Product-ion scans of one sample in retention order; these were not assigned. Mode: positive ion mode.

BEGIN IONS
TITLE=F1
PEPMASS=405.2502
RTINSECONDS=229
90.054 6
112.076 4
135.111 4
166.092 4
192.138 8
214.121 100
214.220 18
215.101 5
215.125 12
215.202 5
248.168 4
264.111 4
276.198 4
278.219 5
288.206 4
289.217 6
311.225 8
385.178 4
386.281 4
403.195 5
403.283 15
403.322 20
END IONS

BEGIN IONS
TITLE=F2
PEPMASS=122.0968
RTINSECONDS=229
105.068 100
106.074 15
122.093 56
END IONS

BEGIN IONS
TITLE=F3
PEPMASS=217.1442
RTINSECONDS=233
94.073 55
95.075 32
97.056 39
105.036 50
107.088 56
108.095 61
109.098 62
132.107 44
135.109 100
145.131 52
152.092 44
153.118 47
162.124 40
163.118 59
176.089 70
181.128 47
188.101 35
197.016 69
198.125 55
199.160 62
201.119 64
215.011 42
END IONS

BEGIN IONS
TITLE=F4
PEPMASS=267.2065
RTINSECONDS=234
109.076 9
109.094 6
133.035 6
136.079 8
136.108 7
149.135 8
161.121 8
168.130 6
177.134 12
179.151 6
204.144 7
204.173 6
210.145 8
222.035 7
222.171 9
225.043 6
225.195 6
234.198 6
249.198 8
250.142 6
265.070 6
267.206 100
END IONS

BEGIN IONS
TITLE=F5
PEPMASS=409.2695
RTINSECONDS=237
123.054 5
141.065 7
266.159 1
272.176 1
275.206 2
276.199 2
277.219 1
293.218 4
302.174 1
305.177 1
311.239 2
318.234 1
390.237 1
391.224 2
391.265 4
392.273 2
393.298 4
394.293 2
407.207 6
407.238 3
407.285 7
409.269 100
END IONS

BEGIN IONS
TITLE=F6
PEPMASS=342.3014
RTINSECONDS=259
105.035 8
121.068 8
151.076 6
163.074 53
170.189 10
189.119 8
199.134 8
200.203 14
210.195 7
211.129 10
214.185 6
228.192 27
273.177 9
291.171 6
291.198 12
324.219 9
324.266 6
324.298 13
325.206 6
326.173 6
340.225 8
342.302 100
END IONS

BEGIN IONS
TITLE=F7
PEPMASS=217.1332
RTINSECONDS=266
96.091 2
147.061 12
176.088 2
178.123 1
179.005 3
188.139 3
191.058 2
197.087 1
198.121 2
201.113 3
217.134 100
END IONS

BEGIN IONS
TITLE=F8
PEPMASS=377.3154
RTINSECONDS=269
151.115 11
161.103 8
174.125 7
220.130 8
272.199 13
274.192 7
288.193 15
290.204 37
291.174 6
294.245 24
295.230 6
306.218 7
308.259 8
357.212 6
359.240 7
360.282 30
361.231 8
361.293 14
375.139 6
375.217 18
375.268 6
377.316 100
END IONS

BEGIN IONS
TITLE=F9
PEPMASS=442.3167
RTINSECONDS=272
130.121 17
132.104 16
139.114 12
173.115 19
193.123 29
211.133 100
212.141 17
256.195 35
270.206 12
277.224 11
285.224 10
293.211 53
294.218 19
295.235 16
311.222 88
312.230 20
319.224 10
326.235 11
424.312 24
440.241 11
440.333 70
442.314 84
END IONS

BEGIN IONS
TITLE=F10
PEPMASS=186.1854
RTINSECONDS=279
116.108 11
117.115 1
186.185 100
END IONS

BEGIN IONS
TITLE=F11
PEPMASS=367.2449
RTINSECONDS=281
186.189 6
207.151 5
223.091 3
228.196 5
251.204 4
269.144 4
277.182 4
277.217 8
280.167 4
295.233 17
296.237 5
333.179 6
333.202 4
349.234 10
351.227 6
351.262 7
351.332 5
365.069 4
365.134 65
365.203 11
365.315 100
367.241 85
END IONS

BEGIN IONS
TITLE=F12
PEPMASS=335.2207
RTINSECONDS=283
109.100 21
119.063 21
133.052 26
138.075 22
150.069 24
165.100 19
167.111 23
169.102 32
175.116 18
220.165 19
225.224 20
231.109 19
235.169 25
264.202 25
271.201 20
282.176 22
299.199 33
301.212 44
317.203 50
319.225 54
333.202 100
333.264 33
END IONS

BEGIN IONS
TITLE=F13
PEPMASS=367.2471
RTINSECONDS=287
99.084 4
151.119 4
184.209 12
189.115 4
237.194 4
242.216 5
277.213 4
291.199 4
333.203 7
334.252 3
334.290 3
347.300 3
348.296 3
349.226 3
349.262 4
351.222 4
351.259 3
351.340 10
365.134 50
365.198 3
365.313 21
367.245 100
END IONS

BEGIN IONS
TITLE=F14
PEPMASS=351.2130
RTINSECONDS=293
91.054 2
97.057 1
117.073 1
139.079 1
149.133 1
151.111 1
173.104 2
195.110 1
237.175 1
264.204 2
275.202 2
277.217 1
281.216 1
294.209 2
295.215 2
333.235 1
333.297 1
335.201 1
335.260 3
349.199 8
349.279 4
351.212 100
END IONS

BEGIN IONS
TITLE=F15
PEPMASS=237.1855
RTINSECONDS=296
92.057 7
93.075 5
95.084 37
109.097 9
121.099 10
127.074 7
141.090 5
163.055 7
163.079 13
163.115 5
169.078 5
171.101 5
173.138 5
181.117 8
192.153 5
193.157 5
201.161 18
219.138 7
219.171 18
220.175 6
221.162 5
237.184 100
END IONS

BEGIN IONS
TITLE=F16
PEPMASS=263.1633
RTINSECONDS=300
105.072 49
109.105 54
131.046 65
137.138 82
138.130 69
148.082 55
158.097 58
173.857 31
174.052 74
192.180 39
209.115 77
209.189 53
217.166 100
219.134 73
222.148 51
235.097 70
244.197 49
245.181 47
246.187 82
253.043 57
261.077 51
261.225 49
END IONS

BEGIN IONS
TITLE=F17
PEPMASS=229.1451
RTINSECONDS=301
85.064 9
96.084 9
98.099 11
103.042 8
109.103 18
114.094 12
158.130 5
165.062 4
168.134 8
171.087 6
173.127 10
175.106 9
177.128 7
195.117 5
210.186 7
211.084 5
212.136 5
213.086 7
229.144 100
END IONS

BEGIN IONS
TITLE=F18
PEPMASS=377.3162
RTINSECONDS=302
119.085 3
160.110 4
171.112 2
176.144 3
207.107 3
228.191 3
248.230 3
289.231 3
291.194 3
292.205 3
293.218 2
294.241 16
295.247 3
306.228 5
308.263 3
341.201 3
360.291 19
361.238 4
361.281 7
375.218 12
375.305 13
377.315 100
END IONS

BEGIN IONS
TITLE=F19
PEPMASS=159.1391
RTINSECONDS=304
89.063 22
97.064 12
103.081 26
135.104 8
140.101 11
140.144 9
159.141 100
END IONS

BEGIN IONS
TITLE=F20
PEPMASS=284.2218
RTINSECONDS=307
95.025 3
99.079 2
114.107 4
114.125 4
121.102 3
123.105 4
127.060 3
149.136 3
161.097 3
168.139 19
171.071 2
186.147 7
187.135 4
195.182 3
215.148 3
247.129 3
251.211 3
264.241 3
266.205 12
267.205 5
282.188 2
284.221 100
END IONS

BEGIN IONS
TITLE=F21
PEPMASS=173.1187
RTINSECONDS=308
98.106 15
109.100 48
119.082 15
126.101 37
130.088 5
155.107 18
173.120 100
END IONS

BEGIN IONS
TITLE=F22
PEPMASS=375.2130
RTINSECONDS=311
99.084 2
165.094 2
173.125 2
177.055 3
179.115 3
227.181 2
231.093 2
277.217 5
278.216 4
279.237 2
288.202 4
291.095 2
295.219 3
296.213 4
335.200 3
359.224 4
369.191 7
373.201 20
373.243 6
373.287 8
373.330 3
375.212 100
END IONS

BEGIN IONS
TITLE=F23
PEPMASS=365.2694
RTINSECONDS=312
123.122 11
151.114 14
163.115 10
165.130 13
172.121 9
175.109 11
175.156 9
177.126 12
207.143 10
277.216 89
278.211 14
295.164 14
295.225 100
296.235 29
297.234 9
347.219 14
347.251 15
363.210 34
363.255 39
363.302 37
363.348 14
365.269 94
END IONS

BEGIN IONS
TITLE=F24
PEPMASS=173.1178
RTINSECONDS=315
81.933 25
85.061 23
95.081 31
98.108 24
99.084 31
109.095 100
119.083 24
127.110 24
131.043 24
137.097 26
155.102 53
156.113 55
END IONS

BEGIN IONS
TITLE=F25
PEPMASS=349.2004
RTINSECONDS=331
81.077 5
95.089 9
108.077 6
136.081 5
139.070 5
206.063 5
208.206 8
211.148 7
250.122 7
307.130 5
309.177 9
312.258 8
330.224 5
331.220 7
331.242 10
333.249 8
334.253 6
334.317 15
338.268 6
347.186 6
347.235 5
349.198 100
END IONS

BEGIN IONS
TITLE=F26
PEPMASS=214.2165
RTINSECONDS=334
119.086 1
133.106 1
144.139 3
149.139 1
150.135 1
158.159 1
173.152 1
195.128 1
214.216 100
END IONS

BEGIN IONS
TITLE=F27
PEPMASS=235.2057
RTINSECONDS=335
95.083 79
96.089 36
99.084 21
100.071 34
109.103 38
113.075 28
121.107 28
122.109 34
123.092 49
133.101 44
137.094 34
141.090 27
151.116 42
155.084 35
161.127 36
175.151 30
191.172 58
193.181 34
199.146 17
209.207 31
217.190 100
229.996 44
END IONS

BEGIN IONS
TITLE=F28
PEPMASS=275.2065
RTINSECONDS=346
95.085 11
121.077 11
121.100 11
123.118 10
125.096 10
140.116 11
147.116 21
165.071 11
165.123 12
175.149 11
177.121 20
179.133 15
183.175 100
184.169 12
203.145 14
207.131 19
219.166 13
233.151 17
241.188 13
247.200 12
257.212 89
259.219 15
END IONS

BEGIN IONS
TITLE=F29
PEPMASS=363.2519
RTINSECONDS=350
113.008 3
135.063 3
136.070 3
155.112 3
176.142 4
189.110 4
213.134 3
262.220 3
279.213 3
290.205 3
305.257 3
329.257 3
344.234 3
345.252 4
346.278 3
346.308 3
347.237 3
347.282 3
361.229 15
361.291 5
361.320 3
363.250 100
END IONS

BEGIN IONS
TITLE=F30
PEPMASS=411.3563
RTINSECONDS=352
175.137 8
189.116 8
195.142 10
224.206 8
239.178 8
266.195 8
277.221 10
289.154 9
292.230 8
293.207 11
328.181 8
342.204 12
348.316 9
353.296 9
392.274 23
392.316 17
393.305 12
394.311 8
409.212 9
409.274 16
409.335 8
411.351 100
END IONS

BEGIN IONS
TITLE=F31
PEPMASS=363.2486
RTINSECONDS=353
91.049 1
123.074 1
163.143 2
164.073 2
176.139 2
180.926 2
181.171 2
192.131 2
204.134 1
236.163 5
250.180 2
263.210 2
292.222 2
306.222 2
317.212 1
322.255 1
345.249 1
347.231 2
360.302 1
361.233 4
361.311 5
363.248 100
END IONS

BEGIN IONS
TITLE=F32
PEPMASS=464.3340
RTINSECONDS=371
125.098 4
127.075 3
151.108 4
172.135 9
173.125 4
178.133 3
189.112 5
204.173 3
275.200 10
277.207 8
292.226 4
293.170 4
293.210 16
295.230 3
351.181 5
392.344 3
429.280 3
444.314 4
461.416 13
462.336 7
462.414 15
464.339 100
END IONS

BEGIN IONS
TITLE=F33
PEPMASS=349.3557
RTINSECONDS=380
95.090 1
120.080 2
121.087 1
126.097 1
161.131 2
166.087 4
167.087 1
209.159 1
210.220 1
226.168 1
234.236 2
248.162 1
277.251 1
278.211 1
279.277 6
280.264 3
292.230 2
293.303 1
329.197 2
347.224 3
347.277 2
349.356 100
END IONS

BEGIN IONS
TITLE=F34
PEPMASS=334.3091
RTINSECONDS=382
95.086 5
142.121 6
147.124 6
149.059 9
156.133 5
161.141 5
184.164 8
190.115 5
198.179 6
199.184 8
210.192 5
212.198 5
243.209 8
248.172 6
261.218 12
262.224 6
268.277 5
317.258 6
318.240 6
332.296 6
332.332 5
334.308 100
END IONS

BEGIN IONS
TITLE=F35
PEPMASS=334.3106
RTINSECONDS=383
81.068 8
95.083 6
135.087 5
135.111 6
149.056 11
151.096 7
163.115 5
170.154 8
178.117 13
184.172 9
199.171 5
204.197 6
210.185 11
219.209 5
220.168 5
243.208 11
247.206 7
262.241 6
265.230 7
318.248 9
320.054 7
334.310 100
END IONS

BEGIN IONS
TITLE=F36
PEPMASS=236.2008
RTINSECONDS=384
93.074 5
107.090 4
109.059 4
138.118 3
152.146 3
162.923 3
180.126 2
180.147 4
208.207 36
208.760 1
209.213 2
218.154 2
231.921 3
236.202 100
END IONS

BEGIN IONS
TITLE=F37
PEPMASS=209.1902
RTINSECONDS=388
83.079 3
93.063 3
95.088 4
97.099 3
99.084 4
111.075 3
111.119 6
114.096 3
121.104 7
125.096 6
125.130 8
127.145 3
135.115 9
139.111 3
149.063 5
149.089 3
166.173 4
191.178 26
192.182 7
195.115 3
204.064 3
209.187 100
END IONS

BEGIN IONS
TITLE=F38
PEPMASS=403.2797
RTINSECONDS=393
103.043 2
129.085 3
137.100 2
161.130 3
166.098 3
204.167 2
213.145 5
218.137 2
221.200 2
254.201 2
271.182 2
295.217 2
304.231 3
315.193 3
317.210 12
367.299 4
384.250 2
387.304 3
400.314 3
401.245 4
401.308 11
403.279 100
END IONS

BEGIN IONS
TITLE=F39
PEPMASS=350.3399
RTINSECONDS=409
133.086 8
151.093 17
156.138 6
170.155 11
180.130 5
217.916 5
220.205 5
226.220 5
229.146 5
234.193 7
243.225 6
247.242 8
263.197 6
263.233 5
264.272 7
304.257 6
332.231 7
333.300 35
334.286 10
348.254 9
348.295 22
350.340 100
END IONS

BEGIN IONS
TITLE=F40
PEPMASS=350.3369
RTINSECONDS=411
86.099 3
88.110 5
95.089 3
151.095 14
156.138 3
177.112 3
179.183 5
184.169 5
226.209 3
233.158 3
233.197 3
263.190 3
268.271 5
280.171 3
303.232 5
331.271 5
333.225 3
333.294 11
348.235 6
348.256 5
348.294 6
350.340 100
END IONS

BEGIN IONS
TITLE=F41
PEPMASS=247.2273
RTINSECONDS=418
97.068 22
124.087 100
174.122 17
204.123 17
206.138 13
229.211 24
230.232 22
END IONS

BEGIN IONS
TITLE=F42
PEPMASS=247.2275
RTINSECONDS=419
109.104 32
124.084 100
125.081 20
229.206 12
230.210 16
END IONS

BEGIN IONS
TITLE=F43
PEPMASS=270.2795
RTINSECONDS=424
95.084 4
101.060 4
109.099 4
123.119 4
141.092 3
147.059 3
159.110 5
159.150 4
164.139 4
172.153 5
200.204 7
211.207 11
214.200 5
214.222 4
219.202 3
229.212 16
230.217 3
242.015 4
247.204 1
247.235 7
270.280 100
END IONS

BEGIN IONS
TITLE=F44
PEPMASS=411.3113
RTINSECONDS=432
99.082 26
105.072 16
125.095 23
147.110 15
149.135 19
159.124 16
161.130 15
173.121 17
177.125 100
189.112 67
195.137 92
196.147 14
213.151 27
239.195 21
275.199 13
277.219 33
278.216 15
293.212 25
295.229 32
310.232 42
311.234 18
409.295 17
END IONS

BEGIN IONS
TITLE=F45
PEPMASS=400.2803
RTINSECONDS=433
86.994 5
114.084 4
121.027 4
122.063 5
130.068 5
135.114 5
165.113 4
187.103 5
191.171 5
215.168 6
275.157 4
276.239 4
284.214 5
310.243 4
351.229 4
380.358 4
384.289 5
384.320 8
398.219 5
398.271 5
398.319 4
400.282 100
END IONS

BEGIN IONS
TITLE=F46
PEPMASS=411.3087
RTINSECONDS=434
125.097 30
133.108 27
161.130 33
173.119 61
177.126 83
189.109 42
195.138 100
196.127 29
205.155 29
213.150 35
241.159 31
251.207 29
277.223 67
279.228 33
287.206 33
295.195 33
295.220 63
310.206 50
393.284 28
393.336 31
409.272 30
409.300 36
END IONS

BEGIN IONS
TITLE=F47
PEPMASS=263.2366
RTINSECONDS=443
95.083 27
109.105 18
110.104 5
111.113 19
121.102 27
149.131 39
165.163 37
177.134 20
189.164 21
191.157 17
194.819 10
222.186 20
231.977 8
245.171 15
245.199 15
245.223 100
246.222 19
END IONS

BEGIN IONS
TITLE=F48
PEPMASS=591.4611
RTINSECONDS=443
95.086 5
99.082 5
151.116 4
171.096 6
179.144 10
183.140 8
189.113 13
261.219 5
277.157 7
277.215 100
278.218 23
279.231 44
280.239 8
293.215 5
295.227 68
296.227 14
297.241 17
389.344 6
573.454 6
574.454 4
589.446 13
591.455 14
END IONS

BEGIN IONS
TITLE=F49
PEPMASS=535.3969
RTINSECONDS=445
95.081 3
135.115 3
171.136 3
193.136 2
224.204 2
233.226 2
251.186 2
251.238 16
269.247 9
270.253 4
295.224 4
317.218 2
335.220 24
336.225 4
501.461 5
517.371 2
518.412 3
519.472 2
532.334 2
532.373 2
533.375 8
535.396 100
END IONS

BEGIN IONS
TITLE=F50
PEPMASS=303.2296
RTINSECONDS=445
87.059 39
91.046 54
97.101 52
119.086 64
145.080 43
155.057 48
156.075 68
177.139 48
178.167 27
269.208 51
273.181 35
287.233 59
301.131 77
301.194 39
301.223 100
END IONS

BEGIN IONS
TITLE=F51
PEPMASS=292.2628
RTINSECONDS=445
95.049 9
97.065 6
97.105 4
99.082 6
111.082 15
137.091 5
150.098 5
167.111 5
179.143 4
183.111 5
189.098 7
193.118 4
194.189 12
207.140 4
247.077 4
264.273 18
265.274 15
274.211 5
275.208 12
277.149 4
290.189 5
292.262 100
END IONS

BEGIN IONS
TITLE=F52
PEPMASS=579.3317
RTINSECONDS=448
172.994 19
180.990 61
216.989 23
219.002 25
235.002 72
244.984 33
262.995 99
263.997 24
277.216 70
279.147 19
294.208 19
295.214 26
374.264 19
449.197 31
505.260 55
506.278 24
576.434 24
576.487 25
577.349 23
577.424 39
577.478 22
579.330 100
END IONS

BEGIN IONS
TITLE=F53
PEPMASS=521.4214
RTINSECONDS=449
93.066 9
95.086 9
155.107 11
161.136 7
173.116 9
179.144 12
191.180 10
195.134 9
209.189 10
210.199 7
231.208 8
241.197 7
249.186 7
249.224 12
259.203 10
277.217 82
278.222 22
295.229 100
296.227 17
349.313 11
503.394 10
519.364 9
END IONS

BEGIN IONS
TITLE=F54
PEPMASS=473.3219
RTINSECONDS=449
150.125 3
159.119 4
166.121 3
195.099 100
196.095 6
196.134 3
234.157 4
285.254 4
292.280 4
299.191 5
301.218 23
301.303 3
302.227 4
313.275 3
319.269 4
356.282 3
360.262 3
383.216 4
454.346 4
471.316 8
471.350 8
473.328 28
END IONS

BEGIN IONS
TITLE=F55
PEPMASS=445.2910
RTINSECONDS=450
97.070 2
129.093 4
167.071 3
171.103 2
244.171 2
301.057 2
301.213 80
302.164 3
302.218 20
303.235 2
319.226 2
427.341 2
427.364 2
442.339 2
443.272 2
443.344 7
445.293 100
END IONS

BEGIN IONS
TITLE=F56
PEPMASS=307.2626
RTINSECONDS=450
95.081 32
96.084 10
99.053 8
109.101 18
156.123 9
166.133 9
173.126 8
177.125 8
179.145 9
179.171 8
195.111 9
205.149 15
207.172 10
225.182 8
255.165 9
272.251 8
276.240 8
289.172 8
291.186 12
305.254 12
305.275 13
307.267 100
END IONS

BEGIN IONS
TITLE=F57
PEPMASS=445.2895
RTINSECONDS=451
167.065 2
192.087 1
202.154 1
279.238 2
301.214 70
302.213 13
303.223 2
320.256 2
357.222 1
389.181 2
425.354 2
427.312 2
427.345 2
428.299 2
443.270 2
443.306 6
443.341 5
445.289 100
END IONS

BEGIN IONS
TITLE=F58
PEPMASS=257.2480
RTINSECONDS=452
83.082 15
86.099 10
158.116 9
160.122 8
187.165 15
217.128 13
219.075 6
220.217 13
242.167 14
257.244 100
END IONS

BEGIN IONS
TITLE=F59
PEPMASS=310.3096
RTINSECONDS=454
97.064 4
99.083 9
109.068 3
135.119 3
167.080 3
170.157 3
177.110 3
179.108 5
181.103 4
198.178 5
219.203 3
253.231 3
268.091 3
273.178 3
278.232 4
291.209 3
292.194 5
293.202 15
308.193 4
308.222 4
308.267 6
310.310 100
END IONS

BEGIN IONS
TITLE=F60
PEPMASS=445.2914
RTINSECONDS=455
83.088 2
105.071 2
129.092 7
132.104 2
167.076 2
186.188 3
187.158 3
236.169 4
248.201 2
277.208 2
301.213 24
302.214 3
303.227 2
306.255 2
314.278 2
321.276 4
429.319 2
442.300 2
443.262 4
443.315 14
443.346 7
445.292 100
END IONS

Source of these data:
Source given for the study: environmental samples
MS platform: maXis
This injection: method: reverse phase C18, positive ESI, maXis II; material: soil swab near human cadaver; setting: semi-arid steppe facility; treatment: cadaver decomposition
Dataset: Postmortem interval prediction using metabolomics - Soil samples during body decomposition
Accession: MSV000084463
